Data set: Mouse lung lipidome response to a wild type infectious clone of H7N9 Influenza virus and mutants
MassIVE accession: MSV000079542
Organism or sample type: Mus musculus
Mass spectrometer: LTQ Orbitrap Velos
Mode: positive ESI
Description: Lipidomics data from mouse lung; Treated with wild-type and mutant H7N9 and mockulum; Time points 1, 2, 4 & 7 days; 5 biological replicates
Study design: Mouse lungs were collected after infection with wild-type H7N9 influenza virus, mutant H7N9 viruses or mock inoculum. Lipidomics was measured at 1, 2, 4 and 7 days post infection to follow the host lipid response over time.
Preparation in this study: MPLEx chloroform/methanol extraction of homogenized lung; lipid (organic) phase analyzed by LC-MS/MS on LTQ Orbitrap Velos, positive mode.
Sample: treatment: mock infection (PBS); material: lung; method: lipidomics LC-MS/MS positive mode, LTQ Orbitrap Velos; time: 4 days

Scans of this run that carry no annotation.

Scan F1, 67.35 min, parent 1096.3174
#质荷比,相对强度
409.343,193
471.349,182
483.759,194
485.505,293
533.751,196
817.723,158
842.628,291
867.362,246
902.778,157
907.822,165
924.314,164
977.234,281
989.385,244
993.039,354
997.154,369
1009.135,215
1020.432,242
1037.639,435
1038.562,294
1039.614,260
1079.036,999
1080.150,204

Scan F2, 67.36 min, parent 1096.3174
#质荷比,相对强度
382.358,518
415.034,226
485.419,375
639.588,323
706.718,240
754.778,329
796.984,311
819.898,325
838.950,401
901.881,252
907.013,221
955.982,338
991.030,265
1009.973,399
1020.076,366
1036.267,849
1037.001,218
1038.142,449
1061.240,304
1078.161,999
1078.934,980
1080.104,285

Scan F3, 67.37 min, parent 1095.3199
#质荷比,相对强度
351.238,128
647.618,152
713.359,111
823.790,159
865.207,136
890.157,110
901.233,119
949.809,153
963.903,131
995.933,268
1001.861,128
1008.007,170
1022.976,120
1030.974,153
1035.014,161
1036.780,202
1038.232,174
1049.415,192
1050.751,250
1064.131,115
1077.142,999
1078.165,520

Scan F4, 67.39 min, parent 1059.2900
#质荷比,相对强度
149.044,999
151.041,278
221.083,862
222.083,342
223.079,357
225.042,626
226.042,282
239.093,407
281.049,485
282.050,313
283.047,424
285.008,316
299.060,670
300.061,400
301.057,543
355.068,673
356.069,586
357.066,798
358.066,447
359.030,368
360.028,279
361.024,469

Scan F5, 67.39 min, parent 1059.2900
#质荷比,相对强度
266.984,169
281.026,428
282.005,336
283.010,381
284.042,178
343.082,176
355.042,702
356.049,727
357.073,999
358.043,551
359.049,256
429.097,206
430.092,312
431.122,448
432.101,365
433.163,161
504.143,231
505.150,387
506.114,310
507.147,207
1042.301,225
1059.287,883

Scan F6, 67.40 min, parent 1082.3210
#质荷比,相对强度
355.138,441
492.674,134
504.439,167
506.428,412
528.471,125
552.651,144
702.472,126
823.825,189
838.767,205
851.031,196
910.081,137
941.882,137
996.061,341
1005.240,133
1021.063,153
1023.115,333
1037.203,155
1038.131,170
1046.914,246
1050.792,147
1065.097,999
1066.062,789

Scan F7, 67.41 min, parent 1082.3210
#质荷比,相对强度
355.229,355
429.199,167
443.675,123
503.119,124
552.996,116
654.600,124
835.941,126
838.751,159
858.924,113
967.948,134
978.861,109
993.879,219
1020.080,200
1022.696,261
1023.873,208
1025.082,229
1036.290,105
1037.196,182
1046.013,151
1047.662,121
1064.052,999
1064.938,589

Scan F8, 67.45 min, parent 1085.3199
#质荷比,相对强度
281.003,196
341.134,329
357.168,297
385.286,190
497.397,191
505.267,203
512.393,191
577.229,240
690.601,213
756.726,195
759.890,240
848.982,244
903.991,263
936.834,272
982.772,233
1001.241,214
1011.119,351
1024.780,242
1027.180,219
1037.937,240
1049.948,402
1067.927,999

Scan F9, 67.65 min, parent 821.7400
#质荷比,相对强度
521.500,53
547.571,138
548.520,598
549.519,999
550.529,572
576.580,44
577.594,43
803.792,186
804.757,223

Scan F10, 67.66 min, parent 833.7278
#质荷比,相对强度
95.086,95
109.102,87
149.044,77
151.111,72
178.919,63
179.142,192
184.072,999
259.221,67
281.049,87
299.060,96
303.199,64
355.070,148
356.072,107
359.024,76
367.272,58
392.429,65
523.427,58
545.292,64
577.522,62
578.519,115
650.586,257
711.207,66

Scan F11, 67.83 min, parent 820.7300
#质荷比,相对强度
519.518,77
520.538,165
521.554,199
522.525,220
523.535,154
546.554,40
547.569,373
548.553,999
549.529,861
573.633,64
574.584,266
575.578,277
576.569,142
577.581,138
602.598,52
603.594,67
785.791,59
802.762,228
803.789,594

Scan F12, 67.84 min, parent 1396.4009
#质荷比,相对强度
762.561,183
834.878,55
921.424,50
1001.198,92
1012.556,249
1116.869,113
1125.552,156
1145.047,56
1225.403,106
1237.046,72
1347.940,315
1348.610,999
1360.984,84
1379.434,123
1380.390,105

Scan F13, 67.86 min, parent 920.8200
#质荷比,相对强度
573.553,177
574.522,64
575.527,97
577.558,118
597.528,50
599.567,71
601.577,53
619.584,74
621.576,63
623.555,208
625.589,89
647.602,53
649.556,143
885.777,91
903.772,999

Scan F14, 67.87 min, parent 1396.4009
#质荷比,相对强度
600.838,61
694.866,65
719.618,46
781.853,66
784.704,59
847.572,118
849.407,87
920.451,55
977.367,61
1054.270,173
1125.414,128
1180.326,74
1235.080,100
1345.628,165
1346.611,98
1347.498,999
1348.515,51
1358.302,77
1360.301,147
1366.298,56
1378.427,40
1379.392,59

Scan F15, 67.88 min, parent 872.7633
#质荷比,相对强度
95.085,133
111.983,54
121.102,72
169.135,56
184.072,999
185.076,107
281.138,59
481.368,61
522.301,67
547.476,80
569.461,72
571.473,86
573.462,77
615.475,79
633.150,58
789.349,51
792.551,56

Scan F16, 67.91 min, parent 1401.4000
#质荷比,相对强度
431.178,296
753.572,237
754.487,596
823.587,322
905.913,304
1054.540,267
1056.384,254
1105.128,403
1128.327,344
1149.588,310
1155.110,272
1238.427,269
1351.905,913
1352.702,999
1383.288,448
1385.752,390

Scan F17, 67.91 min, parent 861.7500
#质荷比,相对强度
548.529,122
549.837,73
562.447,102
564.614,154
573.637,177
574.566,148
575.652,74
579.653,104
581.482,214
589.640,226
590.594,454
593.185,102
595.594,96
603.969,107
605.484,119
607.487,174
619.602,97
801.801,104
802.705,76
826.829,319
843.804,329
844.788,999

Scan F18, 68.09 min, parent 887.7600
#质荷比,相对强度
529.601,45
547.528,45
573.659,77
576.523,52
588.579,41
590.575,60
603.668,289
605.582,327
607.620,88
616.634,94
619.510,45
621.553,45
827.877,116
852.909,82
869.248,75
870.114,308
870.831,999
887.765,341

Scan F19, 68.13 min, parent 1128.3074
#质荷比,相对强度
149.044,776
167.055,172
221.083,999
222.083,248
225.041,772
226.041,154
239.093,456
281.049,613
282.050,205
285.008,470
299.060,892
300.060,246
341.016,464
342.016,230
344.975,180
355.068,940
356.069,426
359.027,828
360.027,320
400.982,170
415.035,222
429.085,186

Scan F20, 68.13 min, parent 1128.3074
#质荷比,相对强度
149.044,652
167.054,147
207.031,55
209.010,46
221.083,800
225.042,583
239.093,402
266.997,76
281.050,590
285.008,381
295.101,57
299.060,728
326.964,41
341.016,485
344.974,156
355.068,999
359.027,771
400.983,175
415.035,242
418.993,78
429.086,208
475.000,49

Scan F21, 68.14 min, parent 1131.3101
#质荷比,相对强度
149.044,884
167.055,229
221.083,999
222.084,268
223.080,200
225.041,770
226.042,262
239.094,509
281.050,612
282.051,256
285.008,373
299.060,679
300.060,306
301.056,231
341.017,362
342.015,287
355.068,715
356.068,490
357.067,304
359.026,606
360.027,411
361.024,309

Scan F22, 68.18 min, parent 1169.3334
#质荷比,相对强度
343.225,104
517.501,186
550.098,134
563.500,139
586.587,104
669.568,215
774.556,122
788.770,185
881.904,149
895.695,197
943.877,125
975.756,138
981.099,145
1008.364,135
1011.468,117
1023.846,193
1087.349,138
1111.134,117
1121.466,124
1133.709,244
1151.395,999
1152.419,406

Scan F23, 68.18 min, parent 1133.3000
#质荷比,相对强度
149.044,999
221.083,910
222.083,343
223.080,423
225.041,695
227.037,301
239.093,525
241.090,283
281.049,396
283.047,339
299.060,490
300.061,376
301.057,419
343.014,341
355.068,566
356.068,555
357.066,718
358.066,335
359.028,450
360.027,390
361.025,530
362.024,301

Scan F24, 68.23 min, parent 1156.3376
#质荷比,相对强度
341.027,301
385.245,182
430.194,306
548.473,294
909.078,187
950.177,228
982.550,327
1010.958,252
1045.154,461
1068.155,351
1080.329,249
1085.118,195
1088.004,252
1091.898,206
1094.182,338
1098.011,198
1099.917,297
1112.044,381
1112.757,214
1122.106,999
1139.412,625
1140.330,280

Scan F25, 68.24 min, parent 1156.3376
#质荷比,相对强度
341.067,107
355.156,299
429.183,591
476.414,135
503.103,433
787.619,163
867.863,201
900.038,125
956.236,148
982.972,164
1028.277,122
1060.798,135
1091.088,290
1093.360,130
1096.399,175
1098.211,174
1111.100,252
1119.983,213
1121.110,101
1124.049,139
1138.314,999
1139.238,425

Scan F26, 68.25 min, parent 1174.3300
#质荷比,相对强度
267.013,413
281.062,651
355.183,379
572.438,435
599.785,349
847.230,526
919.979,488
920.786,819
921.559,916
982.997,398
1038.149,366
1064.991,419
1069.892,383
1083.165,644
1090.886,615
1114.012,381
1120.310,705
1126.177,999
1138.701,585
1139.389,626
1155.636,406
1156.383,386

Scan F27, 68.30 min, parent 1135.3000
#质荷比,相对强度
281.139,254
282.078,244
283.079,264
342.033,245
342.992,437
344.082,304
345.010,225
355.096,336
356.098,714
357.078,999
358.117,737
359.113,520
360.154,235
429.144,425
430.196,562
431.139,953
432.196,987
433.195,823
434.091,362
506.120,314
507.108,225
1118.425,239

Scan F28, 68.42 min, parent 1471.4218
#质荷比,相对强度
341.097,45
873.929,92
1052.911,82
1125.447,121
1412.588,142
1415.580,66
1421.501,164
1422.437,999
1427.020,48

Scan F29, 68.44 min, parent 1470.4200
#质荷比,相对强度
851.667,147
887.632,50
1196.125,93
1198.851,71
1199.625,51
1243.963,73
1268.444,145
1410.309,59
1421.420,999

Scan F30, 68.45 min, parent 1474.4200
#质荷比,相对强度
601.781,92
610.161,279
847.714,443
855.602,190
873.602,834
875.727,835
897.726,68
1207.976,203
1211.757,192
1376.895,233
1424.722,539
1425.513,999
1456.588,128
1457.231,200
1457.908,55
